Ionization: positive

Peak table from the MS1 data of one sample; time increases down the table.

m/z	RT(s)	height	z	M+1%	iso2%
545.456	205	1.5e4	-	-	-
721.383	205	1.5e4	2	63	-
653.943	205	1.4e4	1	54	-
654.746	205	8.4e3	-	-	-
545.120	205	8.4e3	-	-	-
203.063	206	1.4e4	1	13	-
637.865	206	2.1e4	2	96	-
433.154	207	4.0e4	-	-	-
435.149	207	1.5e4	1	17	-
646.325	207	5.9e3	3	96	-
461.229	207	1.9e4	1	25	-
531.378	207	1.7e4	1	38	-
638.012	207	9.6e3	1	32	-
691.361	207	6.3e3	3	110	-
638.682	207	6.3e3	-	-	-
522.809	208	7.0e3	2	62	-
329.187	208	4.6e4	1	19	-
311.174	208	2.0e4	1	21	-
648.544	208	1.6e4	-	-	-
648.743	208	1.4e4	-	-	-
648.942	208	1.0e4	-	-	-
648.338	208	8.1e3	1	30	-
272.200	208	7.1e3	-	-	-
810.427	208	6.7e3	2	74	-
573.279	208	3.0e4	2	54	-
395.171	208	2.4e4	3	55	-
600.510	208	1.4e4	-	-	-
540.785	208	1.3e4	-	-	-
584.266	208	1.3e4	2	56	-
600.107	208	9.4e3	-	-	-
750.127	208	9.4e3	2	58	-
749.874	208	6.5e3	2	125	-
540.623	208	6.1e3	3	73	-
407.821	208	5.8e3	3	59	-
592.257	209	1.9e4	2	69	-
600.310	209	1.5e4	-	-	-
304.248	209	1.0e4	-	-	-
600.713	209	7.8e3	-	-	-
584.272	209	1.1e4	-	-	-
682.692	209	6.2e3	3	80	-
